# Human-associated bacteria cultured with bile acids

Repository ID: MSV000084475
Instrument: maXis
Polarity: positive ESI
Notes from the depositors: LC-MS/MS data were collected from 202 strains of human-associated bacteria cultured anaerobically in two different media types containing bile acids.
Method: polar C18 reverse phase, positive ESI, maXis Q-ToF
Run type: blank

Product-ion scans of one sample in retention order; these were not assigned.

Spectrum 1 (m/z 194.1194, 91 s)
107.049; 33% | 108.962; 6% | 113.909; 5% | 135.044; 100% | 139.121; 6% | 141.976; 7% | 170.923; 6%

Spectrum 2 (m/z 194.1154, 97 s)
82.931; 12% | 84.959; 19% | 105.071; 10% | 107.050; 100% | 108.051; 18% | 114.973; 8% | 135.045; 83% | 136.049; 25% | 137.047; 9% | 181.968; 10%

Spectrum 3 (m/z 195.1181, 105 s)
82.933; 9% | 91.054; 7% | 100.077; 8% | 107.048; 75% | 108.055; 9% | 135.044; 100% | 138.960; 10% | 152.908; 11% | 162.926; 8% | 172.920; 10%

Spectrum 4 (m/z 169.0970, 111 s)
84.960; 100% | 94.070; 12% | 95.084; 8% | 98.062; 13% | 102.970; 10% | 107.089; 11% | 109.073; 9% | 125.989; 14% | 126.966; 12% | 169.098; 9%

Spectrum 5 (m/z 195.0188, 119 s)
95.088; 11% | 98.054; 11% | 107.049; 71% | 123.040; 10% | 135.045; 100% | 136.995; 14% | 139.953; 11% | 149.112; 19% | 168.926; 19% | 184.942; 10%

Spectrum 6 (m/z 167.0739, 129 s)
80.946; 6% | 84.960; 100% | 85.963; 8% | 102.971; 14% | 120.081; 15% | 123.079; 8% | 139.122; 7% | 144.957; 6% | 150.036; 6% | 157.990; 6%

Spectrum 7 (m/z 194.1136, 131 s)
91.054; 6% | 107.048; 40% | 108.051; 12% | 110.981; 7% | 135.045; 100% | 136.048; 11% | 170.918; 11% | 186.934; 12% | 187.028; 7% | 194.114; 7%

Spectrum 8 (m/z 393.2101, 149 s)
149.025; 40% | 176.892; 14% | 206.030; 12% | 212.046; 11% | 233.937; 11% | 249.965; 11% | 275.890; 11% | 327.170; 21% | 369.840; 12% | 393.209; 100%

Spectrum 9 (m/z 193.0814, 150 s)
84.960; 7% | 97.007; 10% | 101.059; 7% | 107.048; 43% | 135.043; 100% | 136.046; 13% | 163.098; 7% | 168.922; 8% | 170.921; 7% | 188.001; 8%

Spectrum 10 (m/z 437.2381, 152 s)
211.988; 7% | 246.103; 7% | 266.965; 7% | 273.070; 7% | 294.884; 8% | 340.212; 7% | 376.271; 10% | 384.035; 9% | 413.154; 7% | 437.235; 100%

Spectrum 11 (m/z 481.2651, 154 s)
84.082; 9% | 145.067; 9% | 157.015; 8% | 186.909; 9% | 250.969; 9% | 280.941; 9% | 333.008; 9% | 336.055; 12% | 341.235; 10% | 481.261; 100%

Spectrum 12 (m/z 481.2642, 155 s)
192.953; 12% | 290.086; 10% | 302.844; 10% | 303.891; 11% | 338.940; 10% | 344.871; 11% | 352.991; 11% | 373.882; 10% | 465.825; 12% | 481.261; 100%
